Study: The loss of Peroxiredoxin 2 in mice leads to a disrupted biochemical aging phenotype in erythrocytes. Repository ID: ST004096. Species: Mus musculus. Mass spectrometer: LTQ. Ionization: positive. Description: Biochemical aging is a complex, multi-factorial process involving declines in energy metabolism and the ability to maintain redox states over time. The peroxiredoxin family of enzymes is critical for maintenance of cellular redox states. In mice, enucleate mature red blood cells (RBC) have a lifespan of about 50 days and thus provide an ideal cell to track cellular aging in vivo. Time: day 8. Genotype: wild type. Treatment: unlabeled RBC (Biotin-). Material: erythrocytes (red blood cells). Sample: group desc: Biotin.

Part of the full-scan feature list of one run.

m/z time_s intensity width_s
174.2 257 4.2e4 70
390.1 257 4.5e4 3
157.2 257 4.5e4 32
389.4 257 2.6e4 3
226.2 257 2.1e4 5
294.1 257 1.7e4 5
408.7 257 1.6e4 2
355.2 257 1.4e4 3
356.1 257 1.2e4 4
388.3 257 9.5e3 5
372.2 257 1.8e4 3
340.3 257 1.1e4 7
373.2 257 1.0e4 3
946.1 257 9.2e3 3
332.2 257 8.8e3 7
122.2 257 8.1e3 12
377.2 257 7.9e3 5
303.2 258 3.3e4 2
412.4 258 1.2e4 3
376.1 258 8.7e3 6
190.1 258 2.5e4 15
375.1 258 1.3e4 3
508.4 258 1.0e4 3
409.7 258 9.9e3 4
946.9 258 8.5e3 3
126.2 258 8.4e3 13
810.3 259 8.5e3 7
448.2 259 2.5e4 2
311.1 259 1.1e4 15
946.4 259 8.6e3 5
502.2 259 8.3e3 3
422.2 260 7.5e3 3
522.9 260 1.6e4 2
427.1 260 1.3e4 3
323.3 260 2.5e4 77
413.0 260 1.6e4 4
528.0 260 1.1e4 2
415.4 260 8.5e3 6
409.2 261 1.4e4 4
362.0 261 1.4e4 3
306.1 261 1.1e4 16
149.0 262 6.9e4 76
117.2 262 1.5e4 15
386.3 262 8.7e3 4
552.5 263 1.5e4 2
530.2 263 1.0e4 3
408.3 263 1.3e4 5
336.3 263 1.1e4 10
189.1 263 2.3e4 23
566.9 263 1.8e4 3
453.5 263 1.8e4 5
248.1 263 1.7e4 5
811.1 263 1.6e4 7
664.1 263 1.2e4 2
571.9 264 8.2e3 2
263.1 264 1.4e4 7
411.1 265 4.3e4 20
618.2 265 2.0e4 2
581.7 265 1.2e4 3
382.2 265 4.0e4 2
387.2 265 3.5e4 2
454.1 265 1.7e4 6
347.1 265 1.2e4 2
586.3 265 9.5e3 2
154.2 265 8.5e3 19
588.0 265 8.4e3 3
338.1 265 2.8e4 3
281.1 265 2.6e4 2
344.2 265 9.1e3 21
414.9 265 7.6e3 3
148.3 266 2.9e4 38
810.5 266 1.5e4 4
483.4 266 1.0e4 3
598.4 266 8.4e3 4
345.2 266 8.4e3 7
205.0 266 4.9e4 80
231.1 266 4.4e4 3
605.2 266 8.9e3 3
484.2 266 7.7e3 3
358.3 267 1.2e4 2
482.9 267 1.0e4 3
613.0 267 1.0e4 3
599.5 267 9.1e3 1
426.1 267 7.0e4 2
611.1 267 1.4e4 2
456.1 267 1.4e4 6
365.1 267 9.6e3 8
431.2 268 2.3e4 2
408.7 268 1.8e4 4
504.1 268 1.6e4 3
413.2 268 1.4e4 11
432.3 268 1.3e4 5
348.1 268 9.0e3 2
415.3 268 9.7e3 3
330.0 269 2.7e4 21
640.6 269 1.1e4 2
346.2 269 1.1e4 15
347.2 269 8.4e3 4
351.2 269 7.7e3 15
220.1 269 3.3e4 4
192.1 269 2.2e4 10
534.2 269 9.3e3 4
523.3 269 7.8e3 3
230.1 270 2.3e4 12
225.1 270 2.0e4 18
409.2 270 1.8e4 5
538.9 270 8.5e3 2
381.4 270 8.3e3 11
654.9 270 7.5e3 2
535.6 270 7.5e3 4
404.1 270 2.4e4 2
403.2 270 1.6e4 3
405.2 270 1.2e4 3
406.0 270 1.1e4 3
420.2 271 4.1e4 2
425.3 271 3.0e4 2
116.2 271 1.4e4 36
491.1 271 8.9e3 2
498.2 271 7.8e3 2
664.9 271 7.8e3 2
505.1 271 7.5e3 7
512.0 271 2.0e4 2
484.2 271 1.0e4 2
537.3 271 8.9e3 2
866.9 271 7.5e3 1
175.0 272 4.9e4 81
399.2 272 4.0e4 2
377.1 272 1.3e4 2
684.5 272 9.8e3 4
214.2 272 3.2e4 3
270.1 272 2.9e4 3
295.2 272 1.5e4 38
461.2 272 9.1e3 2
519.3 272 8.0e3 5
236.0 273 2.7e4 3
384.3 273 1.1e4 18
540.2 273 1.1e4 2
406.4 273 1.0e4 2
305.2 273 9.7e3 39
369.3 273 1.3e4 3
551.1 274 1.5e4 2
268.1 274 6.5e4 2
210.1 274 6.1e4 3
208.2 274 5.6e4 3
232.1 274 4.8e4 2
411.7 274 3.8e4 4
811.6 274 1.8e4 2
561.8 274 1.6e4 2
115.2 274 1.4e4 29
433.2 274 1.4e4 3
563.2 274 1.2e4 2
321.3 274 1.1e4 6
267.4 275 3.2e4 2
322.3 275 1.6e4 7
432.3 275 1.5e4 2
549.1 275 1.2e4 3
619.2 275 1.2e4 2
473.1 275 5.2e4 2
233.1 275 2.9e4 3
386.2 275 2.0e4 3
552.2 275 1.3e4 3
568.9 275 9.1e3 2
564.5 275 8.0e3 3
518.2 275 7.5e3 3
373.1 276 5.1e4 2
387.3 276 3.5e4 3
371.2 276 2.7e4 2
374.2 276 2.4e4 2
311.1 276 1.3e4 8
466.2 276 1.2e4 3
375.2 276 1.2e4 4
306.2 276 1.1e4 4
759.7 276 8.6e3 2
568.1 276 7.8e3 4
376.1 276 7.5e3 5
467.1 276 7.5e3 3
435.5 276 7.5e3 6
536.2 276 3.5e4 2
372.2 276 3.3e4 2
465.2 276 2.1e4 2
584.2 276 1.5e4 2
570.0 276 1.3e4 2
576.2 276 1.1e4 2
457.1 276 1.1e4 3
575.2 276 1.1e4 3
585.3 276 1.0e4 4
579.3 276 8.9e3 2
468.7 276 8.9e3 2
310.2 276 8.4e3 5
458.0 276 8.1e3 4
758.3 276 7.7e3 2
329.2 276 2.3e4 17
578.1 276 1.0e4 3
580.1 276 1.0e4 3
566.9 276 9.7e3 4
312.2 277 1.5e4 3
577.4 277 7.7e3 2
338.2 277 3.6e4 3
334.0 277 3.6e4 2
270.2 277 3.4e4 3
409.1 277 2.3e4 12
595.0 277 1.8e4 2
606.1 277 1.5e4 3
416.1 277 1.4e4 3
282.2 277 1.3e4 4
346.1 277 1.2e4 5
632.4 277 8.9e3 2
268.2 278 7.0e4 2
269.3 278 5.7e4 2
426.1 278 5.1e4 3
337.2 278 5.0e4 2
431.2 278 3.8e4 2
313.2 278 3.2e4 3
398.1 278 1.8e4 3
335.2 278 1.7e4 6
425.2 278 1.3e4 3
422.0 278 1.2e4 2
296.2 278 1.1e4 27
612.8 278 8.2e3 5
358.2 278 8.0e3 6
418.4 278 4.3e4 3
207.0 278 3.9e4 34
604.3 278 1.3e4 3
353.2 278 8.6e3 4
261.2 278 1.8e4 4
619.3 278 1.2e4 1
628.1 279 3.9e4 2
286.1 279 1.6e4 20
630.5 279 1.6e4 2
639.0 279 2.9e4 2
404.2 279 1.5e4 3
640.4 279 1.5e4 3
352.1 279 1.3e4 5
626.1 279 1.1e4 3
623.5 279 8.1e3 4
634.8 280 1.1e4 2
276.1 280 1.0e4 6
310.2 280 8.9e3 4
650.1 280 3.5e4 2
645.6 280 2.1e4 3
646.9 280 1.6e4 2
641.6 280 1.3e4 2
641.0 280 1.2e4 3
657.0 280 1.2e4 2
368.3 280 1.1e4 7
353.5 280 8.6e3 3
661.1 280 5.1e4 1
652.3 280 1.8e4 3
263.1 280 1.3e4 12
658.1 280 1.1e4 2
532.5 280 7.8e3 2
245.1 281 5.4e4 3
241.1 281 5.0e4 3
281.9 281 3.9e4 3
672.2 281 3.7e4 2
242.3 281 3.1e4 2
648.3 281 1.7e4 2
663.2 281 1.7e4 2
667.8 281 1.3e4 2
677.2 281 8.2e3 3
222.4 281 3.9e4 3
663.6 281 1.8e4 2
674.5 281 1.6e4 3
551.1 281 1.6e4 4
679.2 281 1.4e4 2
534.3 281 1.2e4 3
546.9 281 9.0e3 4
531.1 281 8.9e3 3
350.2 281 8.9e3 5
683.1 282 5.3e4 2
681.0 282 1.7e4 2
678.9 282 1.4e4 2
453.3 282 8.9e3 8
694.1 282 6.3e4 2
685.5 282 2.3e4 2
558.4 282 1.8e4 2
550.3 282 1.8e4 4
404.1 282 1.5e4 2
810.4 282 1.3e4 6
536.1 282 1.1e4 4
405.2 282 1.0e4 4
406.3 282 7.5e3 6
567.6 283 6.1e4 2
700.6 283 2.1e4 3
707.4 283 2.1e4 2
343.3 283 1.9e4 3
559.1 283 1.6e4 3
461.3 283 1.5e4 3
691.9 283 1.4e4 2
570.2 283 1.1e4 2
557.2 283 1.1e4 2
693.0 283 1.1e4 3
576.6 283 5.2e4 2
577.5 283 5.0e4 3
716.2 283 4.8e4 2
569.6 283 3.2e4 2
566.1 283 1.6e4 3
562.8 283 1.5e4 1
572.4 283 1.3e4 1
575.2 283 8.6e3 3
565.2 283 8.1e3 6
574.2 283 8.1e3 3
727.1 284 6.2e4 3
440.2 284 6.0e4 3
445.3 284 4.2e4 2
177.0 284 4.1e4 65
578.4 284 3.7e4 2
711.9 284 2.9e4 1
133.1 284 2.7e4 93
410.7 284 2.7e4 3
579.5 284 2.7e4 2
580.3 284 2.3e4 4
581.6 284 2.2e4 1
582.7 284 1.8e4 2
287.1 284 1.5e4 11
346.1 284 1.5e4 3
571.6 284 1.2e4 2
423.2 284 1.1e4 6
347.3 284 1.1e4 7
356.2 284 9.1e3 8
614.0 284 8.2e3 2
353.2 284 8.0e3 3
596.2 284 6.0e4 2
729.8 284 3.6e4 4
733.8 284 3.0e4 2
593.0 284 2.6e4 3
580.7 284 2.5e4 3
725.2 284 2.4e4 3
588.2 284 2.3e4 2
592.4 284 2.3e4 2
584.0 284 2.0e4 2
340.3 284 1.3e4 15
736.1 284 9.4e3 2
710.1 284 7.6e3 3
744.8 284 3.8e4 2
590.7 284 3.4e4 2
412.3 284 2.0e4 7
589.2 284 1.6e4 2
741.9 284 1.3e4 2
548.2 285 5.6e4 4
599.5 285 5.4e4 2
489.3 285 4.2e4 2
598.1 285 4.0e4 2
605.7 285 3.3e4 2
756.9 285 1.7e4 2
745.4 285 1.2e4 2
398.2 285 1.1e4 2
467.1 285 8.1e3 5
618.0 285 5.1e4 2
608.3 285 5.0e4 2
762.7 285 4.6e4 1
766.9 285 4.2e4 1
610.5 285 3.4e4 2
609.0 285 3.3e4 2
601.6 285 2.9e4 2
615.4 285 2.5e4 3
753.9 285 2.0e4 2
758.1 285 2.0e4 2
756.2 285 2.0e4 2
607.4 285 1.3e4 3
743.1 285 1.2e4 2
428.2 285 8.7e3 2
617.1 286 6.4e4 2
626.7 286 6.2e4 2
777.8 286 5.3e4 1
619.1 286 4.9e4 2
625.8 286 4.6e4 2
769.0 286 2.1e4 2
766.2 286 1.5e4 2
360.3 286 1.4e4 3
765.1 286 1.3e4 2
511.0 286 9.5e3 3
793.2 286 6.9e4 2
782.1 286 6.5e4 2
528.2 286 6.4e4 2
784.8 286 3.2e4 2
524.8 286 1.5e4 4
523.1 286 1.3e4 2
790.7 286 9.6e3 3
803.1 286 9.2e3 4
377.3 286 7.4e3 5
628.0 286 7.2e4 2
624.6 286 5.0e4 2
533.3 286 5.0e4 2
536.3 286 4.2e4 2
805.8 286 3.9e4 3
530.2 286 1.9e4 2
808.0 286 1.7e4 2
532.2 286 1.5e4 2
542.3 287 7.0e4 2
642.1 287 7.0e4 2
811.0 287 6.2e4 2
636.8 287 5.7e4 2
535.4 287 5.5e4 2
307.2 287 4.5e4 3
315.2 287 3.8e4 2
799.9 287 3.6e4 3
193.2 287 3.2e4 3
159.2 287 2.5e4 3
539.3 287 2.2e4 3
